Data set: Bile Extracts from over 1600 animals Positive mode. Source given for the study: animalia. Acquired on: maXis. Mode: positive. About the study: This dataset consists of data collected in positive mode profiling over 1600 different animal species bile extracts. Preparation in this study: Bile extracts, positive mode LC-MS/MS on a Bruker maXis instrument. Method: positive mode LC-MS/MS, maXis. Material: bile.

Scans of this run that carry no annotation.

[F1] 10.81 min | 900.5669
Very strong [>60%]: 832.5735 / 649.5158. Strong [25-60%]: 773.5120 / 146.9831 / 226.9502 / 774.5120 / 833.5822 / 650.5251. Medium [5-25%]: 834.5876 / 627.5441.

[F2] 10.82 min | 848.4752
Very strong [>60%]: 780.4901. Strong [25-60%]: 226.9500 / 526.2582 / 781.4907 / 721.4819. Medium [5-25%]: 780.3993 / 597.4730 / 782.5713 / 782.4653 / 146.9819.

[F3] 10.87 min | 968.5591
Very strong [>60%]: 832.5776. Strong [25-60%]: 833.5916 / 146.9826 / 773.5124 / 649.5142 / 650.5200. Medium [5-25%]: 226.9454 / 774.4839 / 834.5897 / 835.5905.

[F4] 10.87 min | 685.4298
Very strong [>60%]: 685.4334. Strong [25-60%]: 317.2102. Medium [5-25%]: 619.5221 / 226.9493 / 620.5512 / 317.1707 / 683.5631 / 683.4330 / 218.9149 / 619.4669.

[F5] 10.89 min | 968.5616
Very strong [>60%]: 832.5801. Strong [25-60%]: 773.5107 / 649.5103 / 833.5959 / 650.5220 / 226.9543. Medium [5-25%]: 146.9845 / 834.6034 / 774.5048 / 362.9264.

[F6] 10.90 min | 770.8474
Very strong [>60%]: 184.0741 / 226.9522. Medium [5-25%]: 158.9673 / 362.9321 / 294.9255. Weak [<5%]: 430.9131 / 362.8977 / 185.0834 / 227.9584 / 768.4736.

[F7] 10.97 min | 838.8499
Very strong [>60%]: 226.9525. Strong [25-60%]: 362.9243. Medium [5-25%]: 430.9062 / 158.9652 / 184.0744 / 146.9832 / 294.9462 / 652.5238. Weak [<5%]: 651.5278 / 296.0140.

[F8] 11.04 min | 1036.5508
Very strong [>60%]: 832.5764. Strong [25-60%]: 833.5931 / 226.9515. Medium [5-25%]: 773.5185 / 649.5286 / 773.4816 / 832.4185 / 650.5308 / 146.9823 / 834.5728.

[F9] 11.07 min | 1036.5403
Very strong [>60%]: 832.5818. Strong [25-60%]: 833.5784 / 773.5009. Medium [5-25%]: 226.9485 / 649.5193 / 834.5859 / 650.5095 / 362.9148 / 146.9831 / 774.5148.

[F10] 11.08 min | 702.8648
Very strong [>60%]: 226.9522. Medium [5-25%]: 158.9635 / 362.9324 / 294.9412 / 226.8997 / 227.9525 / 184.0664. Weak [<5%]: 430.9109 / 362.8965 / 135.0044.

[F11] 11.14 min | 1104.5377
Very strong [>60%]: 832.5891. Strong [25-60%]: 833.5957 / 226.9530 / 773.5109. Medium [5-25%]: 430.9210 / 834.5825 / 649.4916 / 774.5337 / 650.5174 / 833.5247.

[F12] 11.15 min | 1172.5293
Very strong [>60%]: 832.5832. Strong [25-60%]: 833.5798 / 226.9488. Medium [5-25%]: 362.9255 / 773.5218 / 900.5723 / 834.5535 / 649.4789 / 901.5676 / 158.9687.

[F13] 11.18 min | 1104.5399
Very strong [>60%]: 832.5720 / 833.5801. Strong [25-60%]: 773.5116. Medium [5-25%]: 226.9512 / 834.6049 / 833.5007 / 832.4500 / 430.9169 / 774.5133 / 146.9816.

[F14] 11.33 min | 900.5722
Very strong [>60%]: 832.5867 / 649.5143 / 773.5081. Strong [25-60%]: 146.9841 / 833.5922 / 650.5176 / 774.5172. Medium [5-25%]: 226.9548 / 775.5031 / 651.5328.

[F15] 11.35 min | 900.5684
Very strong [>60%]: 832.5820 / 649.5121 / 773.5095. Strong [25-60%]: 833.5879 / 146.9839 / 650.5122 / 774.5143. Medium [5-25%]: 226.9539 / 627.5377 / 628.5369.

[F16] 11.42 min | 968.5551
Very strong [>60%]: 832.5801 / 773.4979 / 833.5873 / 649.5161 / 226.9523. Strong [25-60%]: 146.9823 / 774.5027 / 650.5199. Medium [5-25%]: 834.5786 / 649.4553.

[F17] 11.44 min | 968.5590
Very strong [>60%]: 832.5897 / 649.5178. Strong [25-60%]: 833.5793 / 146.9831 / 773.4959 / 650.5050 / 226.9498 / 774.5110. Medium [5-25%]: 834.5748 / 775.4987.

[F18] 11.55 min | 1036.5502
Very strong [>60%]: 832.5837. Strong [25-60%]: 833.5868 / 649.5040 / 773.5112. Medium [5-25%]: 774.5241 / 834.5937 / 832.4658 / 226.9498 / 146.9811 / 900.5456.

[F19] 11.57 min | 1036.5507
Very strong [>60%]: 832.5915 / 833.5843. Strong [25-60%]: 649.5225 / 773.5000 / 226.9539. Medium [5-25%]: 834.5884 / 430.9120 / 774.5410 / 649.4623 / 832.4698.

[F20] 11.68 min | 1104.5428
Very strong [>60%]: 832.5823. Strong [25-60%]: 833.5883. Medium [5-25%]: 834.5804 / 773.5010 / 146.9841 / 430.9211 / 649.5220 / 362.9181 / 774.5191 / 832.4231.

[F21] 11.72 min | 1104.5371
Very strong [>60%]: 832.5869. Strong [25-60%]: 833.5872 / 226.9522 / 774.5052. Medium [5-25%]: 773.4971 / 146.9838 / 649.4960 / 834.6002 / 362.9321 / 158.9608.

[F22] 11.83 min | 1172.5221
Very strong [>60%]: 832.5796. Strong [25-60%]: 833.5817 / 226.9528. Medium [5-25%]: 832.4938 / 773.5121 / 649.5006 / 834.5988 / 781.5668 / 362.9217 / 158.9645.

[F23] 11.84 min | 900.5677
Very strong [>60%]: 649.5135 / 832.5790 / 773.5118. Strong [25-60%]: 833.5816 / 146.9827 / 650.5193 / 226.9512 / 774.5179. Medium [5-25%]: 627.5315 / 834.5841.

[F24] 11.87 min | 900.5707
Very strong [>60%]: 832.5890 / 649.5155. Strong [25-60%]: 773.5084 / 650.5140 / 146.9850 / 833.5908 / 774.5109. Medium [5-25%]: 226.9473 / 834.5815 / 362.9362.

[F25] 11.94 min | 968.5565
Very strong [>60%]: 832.5798 / 833.5844. Strong [25-60%]: 649.5081 / 773.5051 / 226.9491 / 774.5077 / 146.9798 / 832.5040 / 650.5230. Medium [5-25%]: 834.5499.

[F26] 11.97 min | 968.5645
Very strong [>60%]: 832.5806 / 833.5967. Strong [25-60%]: 649.5192 / 146.9822 / 773.5037 / 226.9549 / 774.5174 / 650.5197 / 834.5797. Medium [5-25%]: 650.4771.

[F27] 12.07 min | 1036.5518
Very strong [>60%]: 832.5795. Strong [25-60%]: 833.5907 / 773.5051 / 226.9518. Medium [5-25%]: 832.5002 / 146.9857 / 649.5086 / 362.9175 / 834.5945 / 774.5048.

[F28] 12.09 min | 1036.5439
Very strong [>60%]: 832.5864. Strong [25-60%]: 833.5991 / 226.9510 / 773.5111 / 649.5163 / 834.5925. Medium [5-25%]: 774.5144 / 430.9138 / 146.9855 / 900.5719.

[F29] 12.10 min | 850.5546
Very strong [>60%]: 780.4852 / 146.9845. Strong [25-60%]: 782.5614 / 781.4720 / 723.4982 / 780.5628 / 783.5760 / 782.5025. Medium [5-25%]: 783.4987 / 597.4779.

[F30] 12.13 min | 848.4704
Very strong [>60%]: 780.4909 / 146.9832. Strong [25-60%]: 781.4953 / 782.5662 / 599.5055 / 782.4989 / 723.5057. Medium [5-25%]: 226.9521 / 783.5894 / 524.2393.

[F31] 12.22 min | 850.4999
Very strong [>60%]: 782.5015 / 146.9832. Strong [25-60%]: 783.5051 / 783.5702 / 723.4948 / 599.4988 / 526.2565. Medium [5-25%]: 784.5064 / 780.5383 / 780.4910.

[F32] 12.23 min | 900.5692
Very strong [>60%]: 832.5823 / 649.5151. Strong [25-60%]: 773.5105 / 146.9839 / 226.9527 / 833.5861 / 774.5100 / 650.5134. Medium [5-25%]: 834.5979 / 651.5301.

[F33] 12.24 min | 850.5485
Very strong [>60%]: 782.5048 / 782.5625 / 146.9827. Strong [25-60%]: 783.5057 / 723.4907 / 599.4961 / 783.5681 / 226.9516 / 577.5143. Medium [5-25%]: 780.5487.

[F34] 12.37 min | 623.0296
Very strong [>60%]: 623.0292 / 540.0043. Strong [25-60%]: 558.0146 / 475.9962 / 477.9860. Medium [5-25%]: 331.9578 / 541.0023 / 455.9834 / 393.9724 / 289.9350.

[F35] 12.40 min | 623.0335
Very strong [>60%]: 540.0077 / 623.0296. Strong [25-60%]: 477.9885 / 558.0225. Medium [5-25%]: 475.9989 / 393.9689 / 331.9516 / 455.9848 / 415.9716 / 541.0144.

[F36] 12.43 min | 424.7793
Very strong [>60%]: 343.1904. Strong [25-60%]: 361.2078 / 163.0185. Medium [5-25%]: 344.1963 / 125.0018 / 220.9321 / 181.0305 / 362.2128 / 361.1215 / 248.9040.

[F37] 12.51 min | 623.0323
Very strong [>60%]: 540.0056 / 623.0307. Strong [25-60%]: 477.9906 / 558.0148 / 393.9707. Medium [5-25%]: 455.9878 / 475.9893 / 541.0095 / 413.9742 / 351.9610.

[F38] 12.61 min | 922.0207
Very strong [>60%]: 922.0154. Medium [5-25%]: 301.1492 / 622.0261. Weak [<5%]: 724.7273 / 789.9876.

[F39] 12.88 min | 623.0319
Very strong [>60%]: 540.0071 / 623.0331. Strong [25-60%]: 477.9897 / 558.0156 / 393.9701. Medium [5-25%]: 475.9961 / 455.9901 / 413.9727 / 415.9744 / 541.0118.

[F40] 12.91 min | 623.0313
Very strong [>60%]: 623.0326 / 540.0057. Strong [25-60%]: 558.0172 / 477.9876. Medium [5-25%]: 393.9705 / 475.9910 / 455.9850 / 413.9748 / 415.9744 / 331.9547.

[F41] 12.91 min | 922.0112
Very strong [>60%]: 922.0112. Medium [5-25%]: 565.9575 / 301.1413 / 789.9982 / 301.1126 / 789.9539 / 305.2122 / 354.3545 / 643.9765. Weak [<5%]: 324.9981.

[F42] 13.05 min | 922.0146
Very strong [>60%]: 922.0129. Medium [5-25%]: 301.1343 / 302.1384. Weak [<5%]: 677.9648 / 328.0742.

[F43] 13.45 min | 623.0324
Very strong [>60%]: 540.0048 / 623.0324. Strong [25-60%]: 477.9899 / 558.0162 / 475.9932. Medium [5-25%]: 393.9700 / 455.9896 / 415.9734 / 413.9780 / 331.9550.

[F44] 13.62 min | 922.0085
Very strong [>60%]: 922.0176. Weak [<5%]: 622.0429 / 268.0085 / 790.0590 / 789.9777.

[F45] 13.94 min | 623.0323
Very strong [>60%]: 540.0062 / 623.0297. Strong [25-60%]: 477.9896 / 558.0172. Medium [5-25%]: 393.9708 / 455.9857 / 475.9901 / 413.9767 / 331.9536 / 415.9698.

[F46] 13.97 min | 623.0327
Very strong [>60%]: 540.0062 / 623.0317. Strong [25-60%]: 477.9886 / 558.0172. Medium [5-25%]: 393.9695 / 475.9946 / 455.9880 / 413.9773 / 331.9545 / 415.9740.
